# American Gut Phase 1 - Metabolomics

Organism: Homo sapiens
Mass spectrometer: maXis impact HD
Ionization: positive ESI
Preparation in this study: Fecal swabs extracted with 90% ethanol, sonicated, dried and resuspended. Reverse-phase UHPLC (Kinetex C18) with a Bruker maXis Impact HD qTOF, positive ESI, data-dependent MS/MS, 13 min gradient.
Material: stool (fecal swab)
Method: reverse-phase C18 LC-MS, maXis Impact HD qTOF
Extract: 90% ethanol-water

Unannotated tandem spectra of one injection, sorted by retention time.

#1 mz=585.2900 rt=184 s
mass/charge | 525.2880 | 583.2944 | 585.2881
Height | 938 | 9999 | 3476

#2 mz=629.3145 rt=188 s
mass/charge | 314.1327 | 316.1468 | 325.2180 | 332.1342 | 344.1266 | 354.1180 | 355.1279 | 398.1701 | 404.1277 | 519.0032 | 569.3186 | 570.3124 | 627.3202 | 629.3130
Height | 204 | 136 | 136 | 230 | 145 | 583 | 191 | 170 | 136 | 145 | 166 | 204 | 600 | 9999

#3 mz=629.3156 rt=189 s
mass/charge | 332.1385 | 569.3137 | 570.3139 | 627.3214 | 629.3150
Height | 600 | 1204 | 659 | 9999 | 6230

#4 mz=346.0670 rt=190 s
mass/charge | 84.0412 | 89.0589 | 128.1547 | 130.0485 | 189.0448 | 217.0254 | 218.0251 | 222.0346 | 243.1207 | 250.0495 | 250.1074 | 326.1480 | 338.2045 | 346.0684
Height | 1133 | 1438 | 654 | 4074 | 806 | 9999 | 1307 | 697 | 1002 | 850 | 632 | 1503 | 1263 | 2418

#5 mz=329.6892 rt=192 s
mass/charge | 89.0601 | 133.0858 | 144.0779 | 166.0907 | 177.1105 | 188.1053 | 203.0610 | 210.1183 | 221.1393 | 231.0569 | 283.1738 | 294.1239 | 314.1318 | 315.1347
Height | 9999 | 5517 | 7255 | 5942 | 2438 | 5502 | 995 | 771 | 1335 | 8456 | 1174 | 887 | 5869 | 708

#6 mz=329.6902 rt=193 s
mass/charge | 89.0599 | 133.0852 | 139.9348 | 144.0733 | 166.0887 | 177.1117 | 188.1031 | 210.1155 | 221.1432 | 231.0563 | 232.1308 | 254.1404 | 312.1329 | 314.1322
Height | 4702 | 4045 | 855 | 1435 | 2566 | 2627 | 2397 | 763 | 1084 | 8993 | 962 | 718 | 901 | 9999

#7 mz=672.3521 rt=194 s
mass/charge | 216.0944 | 242.0881 | 280.1078 | 303.1456 | 347.1587 | 353.1490 | 446.7079 | 491.0765 | 569.6332 | 613.3388 | 614.3304 | 658.3310 | 669.3041 | 672.3484
Height | 747 | 560 | 543 | 611 | 2665 | 679 | 628 | 594 | 764 | 5026 | 1188 | 628 | 713 | 9999

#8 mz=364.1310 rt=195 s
mass/charge | 217.0385 | 230.0462 | 346.1217 | 362.1923 | 364.1321
Height | 441 | 448 | 1683 | 9999 | 3020

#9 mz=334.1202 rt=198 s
mass/charge | 188.0754 | 203.0598 | 210.0419 | 217.0409 | 218.0447 | 230.0488 | 231.0562 | 245.0679 | 267.1372 | 314.1282 | 316.1094 | 317.1127 | 332.1409 | 334.1175
Height | 299 | 294 | 294 | 2844 | 671 | 515 | 2245 | 416 | 388 | 1125 | 6547 | 1147 | 4638 | 9999

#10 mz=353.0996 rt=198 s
mass/charge | 89.0607 | 107.0483 | 122.1065 | 133.0876 | 144.0762 | 166.0916 | 177.1139 | 188.0980 | 210.1177 | 315.1493 | 330.6960 | 351.1650 | 351.2245 | 353.1035
Height | 7529 | 810 | 731 | 3122 | 3596 | 2036 | 1166 | 1877 | 731 | 1047 | 929 | 790 | 771 | 9999

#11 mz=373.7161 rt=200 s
mass/charge | 89.0600 | 90.0620 | 102.0672 | 133.0860 | 134.0908 | 144.0778 | 166.0912 | 177.1138 | 178.1117 | 188.1030 | 210.1201 | 221.1422 | 232.1295 | 338.2395
Height | 9999 | 756 | 641 | 6655 | 962 | 9472 | 5019 | 3115 | 962 | 2199 | 767 | 1340 | 573 | 641

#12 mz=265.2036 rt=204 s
mass/charge | 74.9731 | 88.0759 | 161.1345 | 162.8069 | 198.1528 | 207.1615 | 215.1784 | 235.1743 | 236.1773 | 244.1799 | 246.0759 | 256.1993 | 265.2040
Height | 90 | 530 | 86 | 95 | 530 | 773 | 140 | 1222 | 234 | 2068 | 202 | 299 | 9999

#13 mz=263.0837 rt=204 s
mass/charge | 161.1302 | 173.2006 | 182.1617 | 198.1572 | 204.0369 | 207.1642 | 223.1841 | 235.1741 | 244.1798 | 245.0706 | 246.0805 | 255.1894 | 261.1305 | 263.0822
Height | 992 | 661 | 694 | 1570 | 909 | 1966 | 677 | 6464 | 5786 | 5141 | 710 | 612 | 595 | 9999

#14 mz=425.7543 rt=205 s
mass/charge | 89.0601 | 133.0855 | 144.0755 | 166.0900 | 177.1125 | 188.1028 | 210.1157 | 221.1358 | 232.1292 | 254.1405 | 406.2514 | 414.7659 | 417.2413 | 417.7451
Height | 9999 | 8884 | 1833 | 7158 | 5677 | 6491 | 3980 | 2028 | 2679 | 2620 | 2210 | 1430 | 8409 | 2542

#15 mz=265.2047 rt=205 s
mass/charge | 88.0741 | 126.0910 | 197.1288 | 198.1568 | 206.1750 | 207.1623 | 215.1778 | 235.1754 | 236.1770 | 242.1894 | 244.1811 | 244.9716 | 265.2046
Height | 250 | 155 | 146 | 675 | 295 | 526 | 155 | 2383 | 253 | 138 | 3379 | 152 | 9999

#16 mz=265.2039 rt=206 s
mass/charge | 88.0750 | 112.1114 | 162.1279 | 198.1548 | 205.1666 | 206.1750 | 207.1634 | 214.1730 | 215.1801 | 235.1767 | 236.1777 | 244.1808 | 245.1776 | 265.2052
Height | 500 | 203 | 153 | 703 | 186 | 151 | 799 | 186 | 498 | 2309 | 278 | 3222 | 243 | 9999

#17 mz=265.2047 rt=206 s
mass/charge | 88.0752 | 96.0838 | 112.1133 | 173.1366 | 198.1592 | 207.1630 | 214.1682 | 215.1777 | 235.1761 | 244.1817 | 256.2015 | 265.2047
Height | 157 | 140 | 402 | 148 | 521 | 674 | 130 | 247 | 2412 | 2890 | 340 | 9999

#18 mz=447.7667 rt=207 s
mass/charge | 89.0598 | 133.0860 | 144.0787 | 155.0997 | 166.0908 | 177.1128 | 188.1045 | 199.1257 | 210.1180 | 221.1409 | 232.1317 | 254.1406 | 439.2567 | 439.7555
Height | 7309 | 9999 | 1711 | 920 | 1940 | 4892 | 4550 | 1297 | 2475 | 792 | 2817 | 1262 | 5942 | 2140

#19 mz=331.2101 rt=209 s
mass/charge | 136.0742 | 156.0637 | 169.1029 | 174.0937 | 191.0789 | 212.0907 | 216.1037 | 231.0544 | 255.1119 | 301.1201 | 314.1247 | 315.1333 | 329.2016 | 331.2083
Height | 172 | 154 | 183 | 254 | 240 | 158 | 233 | 219 | 355 | 581 | 269 | 165 | 624 | 9999

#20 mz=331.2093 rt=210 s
mass/charge | 177.1089 | 210.0896 | 227.0880 | 231.0563 | 255.1129 | 256.1089 | 275.1118 | 293.1572 | 301.1165 | 314.1292 | 315.1368 | 329.1519 | 329.1965 | 331.2092
Height | 262 | 318 | 257 | 307 | 1272 | 262 | 257 | 229 | 1222 | 659 | 240 | 525 | 1473 | 9999

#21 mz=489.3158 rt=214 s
mass/charge | 89.0594 | 133.0870 | 144.0790 | 166.0906 | 177.1115 | 188.1028 | 193.0502 | 232.1261 | 243.1528 | 254.1444 | 276.1557 | 472.7892 | 481.3040 | 483.2780
Height | 9999 | 9232 | 1866 | 5327 | 4641 | 2917 | 5580 | 2983 | 1946 | 3332 | 2074 | 2583 | 2646 | 7143

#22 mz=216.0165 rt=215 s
mass/charge | 95.0860 | 100.0752 | 134.0440 | 137.0185 | 139.0299 | 165.0115 | 166.0197 | 167.0254 | 191.0410 | 198.1855 | 200.1999 | 216.0167
Height | 195 | 293 | 195 | 335 | 202 | 2002 | 4797 | 446 | 223 | 216 | 370 | 9999

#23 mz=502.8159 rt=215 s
mass/charge | 87.0463 | 89.0603 | 102.0682 | 133.0860 | 144.0787 | 166.0920 | 177.1127 | 188.1026 | 199.1267 | 221.1396 | 232.1307 | 243.1546 | 265.1640 | 501.2552
Height | 1194 | 9999 | 1135 | 9525 | 1254 | 2885 | 5751 | 1637 | 1226 | 2859 | 1518 | 1799 | 1199 | 2036

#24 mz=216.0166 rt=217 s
mass/charge | 87.9107 | 100.0743 | 125.9597 | 137.0142 | 153.0766 | 156.0757 | 156.1784 | 165.0116 | 166.0194 | 167.0203 | 192.0159 | 198.1847 | 206.0548 | 216.0174
Height | 205 | 162 | 297 | 405 | 135 | 146 | 178 | 1166 | 2683 | 442 | 135 | 577 | 157 | 9999

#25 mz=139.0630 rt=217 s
mass/charge | 93.0591 | 109.1006 | 120.0452 | 121.0545 | 124.0421 | 125.9665 | 127.9661 | 136.0373 | 137.0516 | 139.0630
Height | 582 | 658 | 785 | 4658 | 810 | 506 | 481 | 506 | 810 | 9999

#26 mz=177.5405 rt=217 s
mass/charge | 93.0570 | 109.0546 | 120.0446 | 121.0519 | 124.0399 | 136.0408 | 137.0172 | 138.0542 | 139.0625 | 154.0475 | 165.0121 | 166.0198 | 167.0217
Height | 1893 | 404 | 842 | 3156 | 1311 | 612 | 1589 | 2401 | 9999 | 421 | 3872 | 7655 | 851

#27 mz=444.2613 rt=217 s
mass/charge | 180.1030 | 217.0978 | 231.1158 | 258.1221 | 261.1230 | 274.1468 | 302.1545 | 318.1662 | 319.1747 | 320.1759 | 442.2371 | 444.2612
Height | 446 | 989 | 314 | 344 | 380 | 368 | 301 | 609 | 7333 | 1507 | 471 | 9999

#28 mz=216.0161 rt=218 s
mass/charge | 92.0514 | 100.0750 | 137.1291 | 156.1733 | 165.0128 | 166.0211 | 171.1342 | 175.0715 | 187.0955 | 194.1028 | 198.1849 | 210.1026 | 216.0161
Height | 414 | 334 | 382 | 748 | 1465 | 2580 | 446 | 478 | 510 | 557 | 1242 | 462 | 9999

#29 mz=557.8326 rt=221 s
mass/charge | 89.0602 | 133.0859 | 144.0785 | 177.1109 | 210.1170 | 221.1397 | 232.1283 | 276.1545 | 546.8398 | 547.3442 | 549.3192 | 549.8280 | 555.3549 | 557.8282
Height | 4516 | 9999 | 1799 | 2783 | 1990 | 2372 | 1322 | 1248 | 1571 | 1211 | 3332 | 3510 | 1380 | 5190

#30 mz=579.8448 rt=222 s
mass/charge | 89.0599 | 133.0858 | 144.0749 | 149.0239 | 177.1136 | 193.0496 | 232.1272 | 563.2671 | 568.8597 | 569.3547 | 571.3351 | 571.8386 | 577.3724 | 579.8455
Height | 7128 | 5654 | 1808 | 2461 | 2895 | 9999 | 1241 | 2829 | 1305 | 1648 | 4082 | 2617 | 1712 | 5283

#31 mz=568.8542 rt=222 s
mass/charge | 89.0601 | 133.0858 | 166.0909 | 177.1131 | 188.1045 | 199.1245 | 210.1192 | 221.1395 | 232.1326 | 243.1524 | 254.1429 | 265.1650 | 567.3019 | 568.8553
Height | 7280 | 9999 | 1020 | 4565 | 890 | 1449 | 1769 | 1997 | 1276 | 1378 | 1182 | 835 | 1997 | 1418

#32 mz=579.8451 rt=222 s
mass/charge | 89.0601 | 133.0857 | 149.0234 | 166.0923 | 177.1125 | 193.0492 | 232.1317 | 254.1464 | 563.2687 | 568.8589 | 569.3569 | 571.3384 | 571.8337 | 579.8470
Height | 8529 | 7587 | 2685 | 1726 | 4433 | 9999 | 2265 | 1483 | 4797 | 3164 | 2129 | 3498 | 3286 | 6249

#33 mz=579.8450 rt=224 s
mass/charge | 89.0599 | 124.0811 | 133.0854 | 155.1004 | 177.1113 | 193.0490 | 199.1245 | 221.1382 | 243.1512 | 265.1656 | 563.2722 | 568.8554 | 571.3387 | 579.8394
Height | 6977 | 1240 | 9999 | 1301 | 6445 | 3108 | 1764 | 2561 | 1193 | 1584 | 1543 | 1280 | 2170 | 2397

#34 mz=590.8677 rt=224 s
mass/charge | 89.0604 | 133.0857 | 144.0785 | 166.0930 | 177.1134 | 188.1050 | 221.1397 | 232.1291 | 243.1503 | 265.1636 | 582.3580 | 582.8673 | 589.3091 | 590.8694
Height | 9999 | 9462 | 1814 | 1122 | 5493 | 2690 | 2737 | 914 | 2237 | 1316 | 1546 | 989 | 2610 | 1806

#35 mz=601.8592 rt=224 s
mass/charge | 89.0592 | 90.0632 | 133.0871 | 144.0777 | 177.1094 | 221.1389 | 232.1298 | 590.8665 | 591.3766 | 593.3501 | 593.8481 | 599.3864 | 599.8844 | 601.8597
Height | 8661 | 1322 | 9545 | 2154 | 2925 | 1418 | 1752 | 2303 | 1515 | 8451 | 4563 | 2759 | 2759 | 9999

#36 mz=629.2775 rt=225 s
mass/charge | 133.0846 | 180.1026 | 193.0490 | 626.3493 | 626.8537 | 627.3536 | 629.2784
Height | 549 | 419 | 434 | 9999 | 6327 | 2339 | 9481

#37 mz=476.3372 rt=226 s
mass/charge | 112.1137 | 145.1004 | 159.1154 | 161.1295 | 212.0623 | 227.1837 | 269.1904 | 287.2004 | 360.2518 | 361.2567 | 376.2865 | 434.2884 | 435.2915 | 476.3367
Height | 272 | 247 | 433 | 196 | 207 | 196 | 191 | 358 | 1332 | 210 | 231 | 2549 | 1216 | 9999

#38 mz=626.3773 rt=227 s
mass/charge | 89.0595 | 133.0854 | 177.1120 | 193.0488 | 199.1262 | 221.1392 | 243.1500 | 265.1632 | 541.0118 | 623.0313 | 623.8740 | 624.0299 | 624.3190 | 624.3760
Height | 2215 | 4082 | 3374 | 1476 | 972 | 1056 | 898 | 780 | 758 | 9999 | 2268 | 2585 | 910 | 1335

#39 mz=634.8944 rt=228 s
mass/charge | 87.0433 | 89.0599 | 117.0895 | 133.0855 | 177.1095 | 199.1221 | 210.1168 | 221.1391 | 232.1278 | 243.1535 | 265.1679 | 626.8864 | 633.3392 | 634.8923
Height | 1598 | 6821 | 920 | 9999 | 2163 | 879 | 912 | 3349 | 1526 | 1017 | 928 | 847 | 2438 | 1235

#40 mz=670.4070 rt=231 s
mass/charge | 89.0602 | 102.0687 | 124.0820 | 133.0856 | 177.1123 | 199.1269 | 219.1225 | 221.1375 | 243.1525 | 265.1645 | 659.8914 | 667.8954 | 668.3459 | 668.4001
Height | 8568 | 1489 | 2187 | 9999 | 9999 | 2510 | 1363 | 3596 | 3344 | 2130 | 1478 | 4443 | 1534 | 3940

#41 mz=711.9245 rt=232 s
mass/charge | 89.0600 | 133.0856 | 149.0219 | 177.1117 | 193.0513 | 700.9290 | 701.4293 | 701.9359 | 703.4012 | 703.9131 | 709.3263 | 709.4466 | 709.9546 | 711.9196
Height | 6498 | 8090 | 1590 | 5107 | 6996 | 3003 | 2425 | 1888 | 2724 | 1650 | 1789 | 8705 | 6401 | 9999

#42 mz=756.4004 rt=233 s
mass/charge | 89.0617 | 133.0877 | 149.0233 | 177.1126 | 193.0506 | 194.0557 | 237.0762 | 238.0813 | 344.2274 | 505.6612 | 519.2456 | 716.3768 | 739.3823 | 756.3969
Height | 1836 | 571 | 2138 | 627 | 8041 | 884 | 1781 | 515 | 526 | 493 | 571 | 762 | 1175 | 9999

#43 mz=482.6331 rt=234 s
mass/charge | 87.0451 | 89.0600 | 102.0680 | 124.0791 | 133.0852 | 144.0777 | 155.0979 | 166.0892 | 177.1134 | 188.1031 | 199.1279 | 221.1400 | 243.1504 | 265.1621
Height | 1843 | 8988 | 3510 | 3156 | 8280 | 2942 | 2954 | 2146 | 9999 | 2524 | 2488 | 2032 | 2008 | 1465

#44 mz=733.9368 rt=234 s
mass/charge | 89.0589 | 131.0716 | 133.0857 | 177.1104 | 310.1986 | 722.9447 | 723.4435 | 725.4242 | 726.4241 | 731.3758 | 731.4634 | 731.9606 | 732.0217 | 733.9412
Height | 6083 | 2084 | 5668 | 2639 | 1472 | 5414 | 4250 | 3083 | 2221 | 1444 | 9999 | 3972 | 1361 | 9608

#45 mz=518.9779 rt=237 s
mass/charge | 87.0455 | 89.0606 | 124.0797 | 133.0858 | 144.0780 | 146.0948 | 155.0975 | 166.0899 | 177.1125 | 188.1003 | 199.1236 | 210.1169 | 221.1372 | 265.1676
Height | 1152 | 7304 | 2102 | 9999 | 2066 | 1009 | 986 | 1306 | 6664 | 974 | 2149 | 1996 | 2541 | 1116

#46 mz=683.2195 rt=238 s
mass/charge | 89.0612 | 122.0950 | 148.0742 | 166.0863 | 167.0903 | 322.0852 | 364.0924 | 380.0868 | 382.0863 | 505.1745 | 507.1859 | 508.1897 | 681.2014 | 683.2184
Height | 333 | 554 | 293 | 5073 | 1111 | 317 | 666 | 858 | 473 | 417 | 6684 | 1463 | 586 | 9999

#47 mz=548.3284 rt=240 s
mass/charge | 80.0557 | 89.0609 | 124.0810 | 133.0859 | 155.0997 | 166.0902 | 177.1124 | 178.1173 | 199.1256 | 210.1176 | 221.1380 | 243.1517 | 254.1396 | 265.1595
Height | 1435 | 9130 | 2451 | 9999 | 2983 | 5659 | 8193 | 1387 | 1710 | 1871 | 4306 | 2178 | 2016 | 2225

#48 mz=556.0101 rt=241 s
mass/charge | 89.0609 | 102.0681 | 124.0802 | 133.0856 | 144.0743 | 155.0989 | 166.0895 | 168.1051 | 177.1130 | 199.1244 | 210.1164 | 221.1379 | 243.1467 | 254.1445
Height | 4858 | 1064 | 1169 | 9999 | 1379 | 2624 | 1874 | 1575 | 3689 | 1544 | 2489 | 3027 | 1365 | 1439

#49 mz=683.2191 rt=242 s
mass/charge | 166.0863 | 167.0915 | 203.1520 | 291.1696 | 467.1710 | 489.1762 | 507.1870 | 508.1871 | 509.1861 | 681.2157 | 683.2186
Height | 7504 | 979 | 312 | 470 | 406 | 356 | 5737 | 1953 | 415 | 554 | 9999

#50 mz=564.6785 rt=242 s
mass/charge | 80.0549 | 87.0425 | 89.0603 | 102.0696 | 124.0799 | 133.0855 | 155.0991 | 168.1031 | 175.1016 | 177.1134 | 188.1019 | 199.1245 | 221.1407 | 232.1299
Height | 2771 | 960 | 8598 | 1005 | 1445 | 9999 | 2119 | 949 | 1148 | 6845 | 949 | 1159 | 2285 | 916

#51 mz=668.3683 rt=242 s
mass/charge | 150.0917 | 177.1123 | 221.1282 | 255.1109 | 259.1398 | 275.1799 | 277.1576 | 326.1663 | 362.1727 | 588.2408 | 624.3829 | 649.2603 | 666.3372 | 668.3654
Height | 1568 | 718 | 585 | 625 | 731 | 2127 | 1503 | 678 | 638 | 612 | 691 | 705 | 718 | 9999

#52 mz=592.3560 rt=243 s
mass/charge | 87.0470 | 89.0597 | 133.0858 | 146.0945 | 166.0903 | 177.1126 | 188.1066 | 199.1293 | 210.1166 | 221.1392 | 243.1578 | 254.1433 | 265.1656 | 270.8396
Height | 1158 | 4885 | 9999 | 1332 | 2278 | 2915 | 2201 | 1081 | 1776 | 2336 | 1274 | 1197 | 1756 | 1371

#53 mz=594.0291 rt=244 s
mass/charge | 87.0468 | 89.0608 | 102.0667 | 124.0796 | 133.0856 | 134.0894 | 146.0935 | 155.1003 | 177.1139 | 178.1159 | 199.1259 | 221.1394 | 591.3317 | 592.3404
Height | 1149 | 7748 | 1522 | 4038 | 9999 | 1056 | 1894 | 2081 | 3960 | 1506 | 1444 | 3012 | 1351 | 1428

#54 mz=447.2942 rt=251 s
mass/charge | 128.0675 | 158.1027 | 180.1021 | 305.1836 | 364.6840 | 424.0758 | 428.3161 | 429.3198 | 430.2699 | 430.3315 | 431.2734 | 431.3316 | 445.2624 | 447.2932
Height | 176 | 147 | 518 | 276 | 162 | 151 | 1429 | 327 | 926 | 2873 | 338 | 779 | 202 | 9999

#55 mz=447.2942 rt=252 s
mass/charge | 89.0587 | 128.0706 | 155.0900 | 166.0866 | 354.6509 | 368.3973 | 428.3154 | 429.1180 | 429.3219 | 430.2625 | 430.3339 | 431.3302 | 445.2604 | 447.2938
Height | 174 | 217 | 105 | 139 | 115 | 109 | 1533 | 259 | 428 | 179 | 963 | 251 | 119 | 9999

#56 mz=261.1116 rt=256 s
mass/charge | 85.0630 | 122.0612 | 139.0784 | 157.0839 | 190.0645 | 199.1694 | 205.1081 | 207.1327 | 231.2910 | 231.9275 | 234.1671 | 240.1213 | 249.1093 | 261.1104
Height | 967 | 633 | 1233 | 967 | 1067 | 1033 | 767 | 1733 | 767 | 967 | 1766 | 733 | 1433 | 9999

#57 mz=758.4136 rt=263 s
mass/charge | 150.0897 | 180.1010 | 275.1755 | 293.1843 | 303.1750 | 325.1893 | 331.6541 | 345.1565 | 447.2295 | 493.2594 | 576.7897 | 637.7896 | 756.3958 | 758.4142
Height | 1424 | 2099 | 1925 | 1675 | 1424 | 1075 | 900 | 1175 | 875 | 1175 | 1225 | 875 | 1500 | 9999

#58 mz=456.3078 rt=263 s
mass/charge | 161.1319 | 171.1184 | 177.1070 | 221.1566 | 222.7785 | 340.2280 | 341.2307 | 410.1953 | 414.2684 | 415.2748 | 416.2672 | 432.1609 | 440.3138 | 456.3088
Height | 1382 | 427 | 772 | 437 | 457 | 701 | 478 | 427 | 1677 | 955 | 396 | 447 | 437 | 9999

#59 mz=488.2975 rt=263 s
mass/charge | 120.0822 | 133.0907 | 135.1179 | 144.0783 | 166.0931 | 198.0725 | 235.7981 | 271.3245 | 287.1304 | 292.1233 | 357.2840 | 380.2061 | 486.1977 | 488.3028
Height | 1111 | 711 | 622 | 733 | 867 | 733 | 911 | 756 | 1044 | 666 | 1200 | 644 | 711 | 9999

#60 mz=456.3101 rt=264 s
mass/charge | 112.1107 | 131.0956 | 147.1186 | 161.1362 | 239.1810 | 340.2240 | 341.2179 | 357.2796 | 383.3159 | 414.2662 | 415.2568 | 453.5162 | 454.2323 | 456.3147
Height | 547 | 730 | 879 | 945 | 597 | 812 | 846 | 929 | 663 | 2636 | 647 | 564 | 696 | 9999
